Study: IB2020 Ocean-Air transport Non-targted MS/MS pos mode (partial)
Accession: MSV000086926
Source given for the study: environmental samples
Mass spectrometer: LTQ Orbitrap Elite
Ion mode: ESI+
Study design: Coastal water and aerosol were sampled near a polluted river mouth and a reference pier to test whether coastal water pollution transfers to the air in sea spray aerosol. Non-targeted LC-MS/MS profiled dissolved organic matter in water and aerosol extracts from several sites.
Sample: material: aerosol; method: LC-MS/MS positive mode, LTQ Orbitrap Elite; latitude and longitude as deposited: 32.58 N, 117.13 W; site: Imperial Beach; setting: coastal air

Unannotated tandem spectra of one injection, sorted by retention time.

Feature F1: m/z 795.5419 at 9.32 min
| mass/charge | rel. int. % |
| ----- | ----- |
| 795.5417 | 100 |
| 795.6691 | 3 |
| 795.7242 | 3 |

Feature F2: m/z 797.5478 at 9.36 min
| mass/charge | rel. int. % |
| ----- | ----- |
| 144.0950 | 1 |
| 797.5426 | 100 |

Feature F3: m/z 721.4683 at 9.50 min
| mass/charge | rel. int. % |
| ----- | ----- |
| 371.1617 | 1 |
| 372.1650 | 1 |
| 373.1576 | 1 |
| 721.4682 | 100 |

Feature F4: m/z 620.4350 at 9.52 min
| mass/charge | rel. int. % |
| ----- | ----- |
| 547.3770 | 100 |

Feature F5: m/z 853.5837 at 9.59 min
| mass/charge | rel. int. % |
| ----- | ----- |
| 853.5829 | 100 |
| 853.7227 | 3 |
| 853.7870 | 4 |

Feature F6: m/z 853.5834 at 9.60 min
| mass/charge | rel. int. % |
| ----- | ----- |
| 853.5829 | 100 |
| 853.7870 | 3 |

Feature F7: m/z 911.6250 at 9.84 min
| mass/charge | rel. int. % |
| ----- | ----- |
| 911.6249 | 100 |
| 911.7823 | 3 |
| 911.8494 | 3 |

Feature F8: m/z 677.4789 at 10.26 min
| mass/charge | rel. int. % |
| ----- | ----- |
| 677.4781 | 100 |

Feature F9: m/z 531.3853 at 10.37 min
| mass/charge | rel. int. % |
| ----- | ----- |
| 411.3076 | 1 |
| 531.3848 | 100 |

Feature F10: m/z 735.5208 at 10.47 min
| mass/charge | rel. int. % |
| ----- | ----- |
| 735.5204 | 100 |

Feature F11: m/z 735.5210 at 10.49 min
| mass/charge | rel. int. % |
| ----- | ----- |
| 735.5211 | 100 |

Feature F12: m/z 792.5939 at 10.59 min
| mass/charge | rel. int. % |
| ----- | ----- |
| 61.0114 | 11 |
| 71.9760 | 9 |
| 75.0147 | 11 |
| 79.1064 | 10 |
| 86.0963 | 10 |
| 102.9466 | 9 |
| 119.8843 | 12 |
| 190.0007 | 11 |
| 199.1795 | 20 |
| 227.1746 | 100 |
| 238.2891 | 10 |
| 324.2818 | 11 |
| 340.2580 | 85 |
| 352.1581 | 11 |
| 425.3489 | 16 |
| 431.3347 | 9 |
| 453.3421 | 33 |
| 496.0153 | 10 |
| 609.5364 | 10 |
| 656.1527 | 10 |
| 674.2460 | 10 |
| 776.6239 | 11 |

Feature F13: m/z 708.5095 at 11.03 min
| mass/charge | rel. int. % |
| ----- | ----- |
| 68.0783 | 20 |
| 84.0585 | 19 |
| 99.1175 | 22 |
| 165.8114 | 26 |
| 180.9265 | 22 |
| 188.0583 | 24 |
| 249.7198 | 21 |
| 259.1018 | 20 |
| 267.8480 | 25 |
| 269.7232 | 23 |
| 289.8161 | 26 |
| 291.1901 | 22 |
| 308.9992 | 25 |
| 495.2651 | 100 |
| 551.3240 | 82 |
| 591.9946 | 23 |
| 607.3823 | 44 |
| 697.8121 | 32 |

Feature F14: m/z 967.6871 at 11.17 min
| mass/charge | rel. int. % |
| ----- | ----- |
| 73.9301 | 1 |
| 96.0154 | 1 |
| 99.8984 | 1 |
| 106.9578 | 1 |
| 147.0423 | 1 |
| 216.1927 | 1 |
| 227.8937 | 1 |
| 235.9636 | 1 |
| 356.8243 | 1 |
| 365.1646 | 1 |
| 386.9432 | 1 |
| 541.2644 | 1 |
| 557.3962 | 2 |
| 558.3986 | 4 |
| 700.3416 | 1 |
| 701.2430 | 1 |
| 706.6558 | 1 |
| 758.0781 | 1 |
| 765.7578 | 1 |
| 807.5154 | 1 |
| 888.6755 | 3 |
| 967.6853 | 100 |

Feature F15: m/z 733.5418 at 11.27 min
| mass/charge | rel. int. % |
| ----- | ----- |
| 733.5416 | 100 |

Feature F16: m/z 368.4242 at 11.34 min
| mass/charge | rel. int. % |
| ----- | ----- |
| 324.3245 | 1 |
| 368.4239 | 100 |

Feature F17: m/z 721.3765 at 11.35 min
| mass/charge | rel. int. % |
| ----- | ----- |
| 601.4272 | 3 |
| 602.4279 | 1 |
| 721.3761 | 100 |

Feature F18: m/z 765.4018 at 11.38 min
| mass/charge | rel. int. % |
| ----- | ----- |
| 154.9919 | 1 |
| 200.9338 | 1 |
| 216.0998 | 1 |
| 256.9397 | 2 |
| 280.8989 | 2 |
| 285.2417 | 2 |
| 293.9764 | 1 |
| 308.1337 | 1 |
| 319.2235 | 7 |
| 429.3135 | 1 |
| 447.2946 | 1 |
| 469.2758 | 27 |
| 470.1265 | 1 |
| 470.2797 | 4 |
| 490.3744 | 1 |
| 496.5312 | 1 |
| 497.3059 | 1 |
| 509.2651 | 1 |
| 537.3010 | 4 |
| 538.3026 | 1 |
| 645.4547 | 3 |
| 765.3922 | 100 |

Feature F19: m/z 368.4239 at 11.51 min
| mass/charge | rel. int. % |
| ----- | ----- |
| 324.3244 | 1 |
| 368.4237 | 100 |

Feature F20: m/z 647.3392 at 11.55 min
| mass/charge | rel. int. % |
| ----- | ----- |
| 181.0832 | 1 |
| 195.0988 | 1 |
| 369.2249 | 1 |
| 391.2076 | 5 |
| 392.2095 | 1 |
| 453.3589 | 1 |
| 467.3705 | 1 |
| 475.3371 | 4 |
| 476.3392 | 1 |
| 489.3540 | 4 |
| 490.3585 | 1 |
| 527.3904 | 4 |
| 528.3901 | 1 |
| 647.3400 | 100 |

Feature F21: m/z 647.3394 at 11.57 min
| mass/charge | rel. int. % |
| ----- | ----- |
| 320.2542 | 1 |
| 391.2084 | 1 |
| 475.3374 | 1 |
| 489.3513 | 1 |
| 527.3898 | 4 |
| 528.3898 | 1 |
| 647.3394 | 100 |

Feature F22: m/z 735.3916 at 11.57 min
| mass/charge | rel. int. % |
| ----- | ----- |
| 615.4415 | 3 |
| 616.4371 | 1 |
| 735.3910 | 100 |

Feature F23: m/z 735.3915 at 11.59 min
| mass/charge | rel. int. % |
| ----- | ----- |
| 72.0590 | 1 |
| 78.0396 | 1 |
| 152.8462 | 1 |
| 385.1781 | 1 |
| 386.1823 | 1 |
| 409.3711 | 1 |
| 615.4436 | 2 |
| 735.3907 | 100 |

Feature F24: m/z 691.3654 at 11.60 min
| mass/charge | rel. int. % |
| ----- | ----- |
| 211.0946 | 1 |
| 351.2093 | 1 |
| 407.2008 | 1 |
| 503.3684 | 1 |
| 533.3774 | 1 |
| 571.4169 | 3 |
| 572.4185 | 1 |
| 691.3658 | 100 |

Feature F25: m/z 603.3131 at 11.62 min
| mass/charge | rel. int. % |
| ----- | ----- |
| 225.1592 | 1 |
| 483.3641 | 4 |
| 484.3677 | 1 |
| 523.3542 | 1 |
| 603.3132 | 100 |

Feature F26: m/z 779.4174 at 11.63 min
| mass/charge | rel. int. % |
| ----- | ----- |
| 659.4697 | 2 |
| 660.4730 | 1 |
| 779.4171 | 100 |

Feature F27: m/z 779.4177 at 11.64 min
| mass/charge | rel. int. % |
| ----- | ----- |
| 659.4689 | 2 |
| 660.4680 | 1 |
| 779.4170 | 100 |

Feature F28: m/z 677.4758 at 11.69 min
| mass/charge | rel. int. % |
| ----- | ----- |
| 421.2197 | 1 |
| 519.3591 | 1 |
| 677.4805 | 100 |

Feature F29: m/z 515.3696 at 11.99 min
| mass/charge | rel. int. % |
| ----- | ----- |
| 51.9027 | 24 |
| 54.0296 | 21 |
| 83.8999 | 24 |
| 100.9241 | 22 |
| 102.8607 | 24 |
| 116.0056 | 21 |
| 148.0801 | 21 |
| 158.9692 | 21 |
| 180.8411 | 22 |
| 201.8076 | 25 |
| 272.1096 | 24 |
| 399.1959 | 100 |
| 400.8679 | 22 |
| 414.4478 | 23 |
| 455.2375 | 42 |
| 457.3986 | 31 |
| 484.7516 | 25 |
| 504.0018 | 35 |

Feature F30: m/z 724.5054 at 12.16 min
| mass/charge | rel. int. % |
| ----- | ----- |
| 126.8956 | 5 |
| 171.9836 | 5 |
| 172.1296 | 6 |
| 194.1532 | 5 |
| 211.0882 | 5 |
| 234.7561 | 5 |
| 238.9038 | 5 |
| 324.7223 | 5 |
| 396.0127 | 5 |
| 438.1960 | 5 |
| 439.2015 | 13 |
| 455.1949 | 5 |
| 463.9652 | 6 |
| 495.2613 | 30 |
| 511.2080 | 5 |
| 511.2593 | 86 |
| 537.9256 | 6 |
| 548.0646 | 5 |
| 551.3322 | 19 |
| 567.3212 | 100 |
| 578.0679 | 5 |
| 623.3822 | 33 |

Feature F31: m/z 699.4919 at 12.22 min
| mass/charge | rel. int. % |
| ----- | ----- |
| 54.0100 | 5 |
| 85.9165 | 5 |
| 102.9978 | 5 |
| 104.9997 | 8 |
| 137.0760 | 5 |
| 152.0216 | 5 |
| 211.2057 | 7 |
| 225.8810 | 5 |
| 244.1898 | 5 |
| 278.1726 | 7 |
| 285.2408 | 7 |
| 299.9516 | 5 |
| 355.3227 | 5 |
| 394.0162 | 4 |
| 397.4248 | 5 |
| 441.5253 | 5 |
| 450.3343 | 5 |
| 469.2750 | 15 |
| 470.2779 | 39 |
| 471.2796 | 43 |
| 623.4472 | 5 |
| 699.4844 | 100 |

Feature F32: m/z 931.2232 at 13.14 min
| mass/charge | rel. int. % |
| ----- | ----- |
| 67.9769 | 4 |
| 68.9200 | 6 |
| 75.8947 | 4 |
| 93.8676 | 5 |
| 129.0937 | 5 |
| 221.8809 | 5 |
| 252.2743 | 5 |
| 322.3514 | 5 |
| 370.8028 | 5 |
| 461.2897 | 5 |
| 502.3742 | 8 |
| 608.9716 | 5 |
| 640.5237 | 5 |
| 728.9752 | 5 |
| 778.7725 | 5 |
| 903.4082 | 5 |
| 907.2681 | 5 |
| 931.2225 | 100 |

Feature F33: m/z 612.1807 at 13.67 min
| mass/charge | rel. int. % |
| ----- | ----- |
| 91.0569 | 43 |
| 149.0445 | 10 |
| 167.0550 | 28 |
| 239.0943 | 57 |
| 240.0947 | 17 |
| 241.0912 | 27 |
| 255.2311 | 11 |
| 283.2624 | 18 |
| 284.2655 | 10 |
| 285.0082 | 22 |
| 287.0089 | 17 |
| 299.0607 | 37 |
| 300.0616 | 17 |
| 301.0583 | 36 |
| 303.0191 | 13 |
| 305.0184 | 11 |
| 355.0687 | 63 |
| 356.0696 | 34 |
| 357.0667 | 100 |
| 373.0789 | 11 |
| 375.0778 | 20 |
| 420.9917 | 20 |

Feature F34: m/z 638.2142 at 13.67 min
| mass/charge | rel. int. % |
| ----- | ----- |
| 73.0251 | 5 |
| 88.9684 | 5 |
| 97.9830 | 5 |
| 142.8128 | 5 |
| 182.8386 | 6 |
| 227.9698 | 6 |
| 255.2298 | 11 |
| 281.2457 | 9 |
| 283.2620 | 100 |
| 309.2765 | 13 |
| 311.2933 | 96 |
| 361.9455 | 5 |
| 380.7135 | 5 |

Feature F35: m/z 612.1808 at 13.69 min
| mass/charge | rel. int. % |
| ----- | ----- |
| 91.0569 | 46 |
| 149.0447 | 12 |
| 167.0548 | 31 |
| 239.0945 | 54 |
| 240.0946 | 18 |
| 241.0914 | 27 |
| 255.2307 | 20 |
| 283.2621 | 29 |
| 284.2655 | 16 |
| 285.0093 | 19 |
| 287.0085 | 16 |
| 299.0608 | 43 |
| 300.0611 | 16 |
| 301.0585 | 33 |
| 303.0195 | 13 |
| 355.0692 | 64 |
| 356.0699 | 42 |
| 357.0669 | 100 |
| 373.0777 | 10 |
| 375.0774 | 18 |
| 417.0325 | 11 |
| 420.9921 | 19 |

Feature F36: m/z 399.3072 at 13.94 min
| mass/charge | rel. int. % |
| ----- | ----- |
| 85.0653 | 7 |
| 96.8606 | 5 |
| 103.1004 | 5 |
| 123.0270 | 6 |
| 199.0739 | 10 |
| 213.9120 | 6 |
| 217.7641 | 7 |
| 234.8521 | 6 |
| 288.9858 | 9 |
| 296.2586 | 5 |
| 318.9341 | 6 |
| 338.7067 | 5 |
| 340.1100 | 6 |
| 359.7401 | 8 |
| 383.9966 | 7 |
| 393.3553 | 5 |
| 399.3076 | 100 |

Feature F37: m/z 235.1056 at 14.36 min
| mass/charge | rel. int. % |
| ----- | ----- |
| 111.0532 | 17 |
| 113.9638 | 1 |
| 131.9738 | 2 |
| 147.1167 | 1 |
| 151.0386 | 48 |
| 175.1113 | 1 |
| 175.1481 | 1 |
| 179.1075 | 1 |
| 189.1273 | 1 |
| 193.1220 | 1 |
| 207.0534 | 1 |
| 211.9277 | 1 |
| 217.0855 | 1 |
| 217.1231 | 2 |
| 217.1586 | 2 |
| 224.9002 | 1 |
| 226.8939 | 2 |
| 235.1061 | 100 |

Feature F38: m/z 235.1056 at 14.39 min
| mass/charge | rel. int. % |
| ----- | ----- |
| 111.0531 | 17 |
| 113.9628 | 1 |
| 131.9731 | 2 |
| 151.0384 | 48 |
| 159.1157 | 1 |
| 175.1102 | 1 |
| 189.1260 | 1 |
| 193.1205 | 1 |
| 211.9256 | 1 |
| 217.0841 | 1 |
| 217.1200 | 2 |
| 217.1572 | 2 |
| 226.8929 | 1 |
| 235.1058 | 100 |

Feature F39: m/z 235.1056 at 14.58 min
| mass/charge | rel. int. % |
| ----- | ----- |
| 111.0531 | 16 |
| 131.9744 | 1 |
| 151.0384 | 47 |
| 159.1169 | 1 |
| 175.0758 | 1 |
| 175.1114 | 1 |
| 175.1489 | 1 |
| 179.1062 | 1 |
| 211.9273 | 1 |
| 217.0856 | 1 |
| 217.1227 | 2 |
| 217.1579 | 2 |
| 235.1058 | 100 |

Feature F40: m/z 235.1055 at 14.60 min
| mass/charge | rel. int. % |
| ----- | ----- |
| 111.0532 | 17 |
| 133.1012 | 1 |
| 151.0386 | 46 |
| 175.0755 | 1 |
| 175.1115 | 1 |
| 175.1480 | 1 |
| 189.1273 | 1 |
| 199.1479 | 1 |
| 211.9288 | 1 |
| 217.0860 | 1 |
| 217.1226 | 2 |
| 217.1575 | 2 |
| 235.1059 | 100 |

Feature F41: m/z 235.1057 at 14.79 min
| mass/charge | rel. int. % |
| ----- | ----- |
| 111.0531 | 17 |
| 131.9728 | 1 |
| 151.0384 | 48 |
| 175.0743 | 1 |
| 175.1099 | 1 |
| 175.1466 | 1 |
| 211.9262 | 1 |
| 217.0841 | 2 |
| 217.1206 | 2 |
| 217.1574 | 2 |
| 235.1058 | 100 |

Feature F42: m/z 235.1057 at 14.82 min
| mass/charge | rel. int. % |
| ----- | ----- |
| 111.0533 | 19 |
| 147.1158 | 1 |
| 151.0387 | 47 |
| 175.1471 | 1 |
| 189.0905 | 1 |
| 211.9271 | 2 |
| 217.0847 | 1 |
| 217.1215 | 1 |
| 217.1580 | 2 |
| 235.1062 | 100 |

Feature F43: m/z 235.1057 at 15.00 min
| mass/charge | rel. int. % |
| ----- | ----- |
| 111.0531 | 15 |
| 151.0385 | 45 |
| 189.1621 | 1 |
| 217.1210 | 2 |
| 217.1575 | 2 |
| 235.1057 | 100 |

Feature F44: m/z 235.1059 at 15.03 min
| mass/charge | rel. int. % |
| ----- | ----- |
| 111.0533 | 17 |
| 151.0386 | 45 |
| 175.0752 | 1 |
| 175.1114 | 1 |
| 179.1061 | 1 |
| 189.0905 | 1 |
| 189.1270 | 1 |
| 189.1634 | 1 |
| 217.0852 | 1 |
| 217.1217 | 1 |
| 217.1575 | 2 |
| 235.1059 | 100 |

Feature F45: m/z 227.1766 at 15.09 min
| mass/charge | rel. int. % |
| ----- | ----- |
| 100.1117 | 62 |
| 117.1382 | 2 |
| 209.1645 | 44 |
| 227.1750 | 100 |

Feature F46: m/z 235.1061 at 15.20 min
| mass/charge | rel. int. % |
| ----- | ----- |
| 56.0340 | 2 |
| 91.9468 | 2 |
| 107.0937 | 2 |
| 111.0533 | 14 |
| 142.0133 | 2 |
| 142.9124 | 2 |
| 151.0387 | 43 |
| 152.9468 | 2 |
| 161.0959 | 2 |
| 175.1123 | 3 |
| 175.7932 | 2 |
| 189.1645 | 3 |
| 200.7929 | 2 |
| 217.0863 | 3 |
| 217.1233 | 2 |
| 217.1584 | 3 |
| 235.1067 | 100 |

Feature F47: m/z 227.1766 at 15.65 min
| mass/charge | rel. int. % |
| ----- | ----- |
| 100.1118 | 62 |
| 117.1384 | 2 |
| 209.1647 | 44 |
| 227.1752 | 100 |
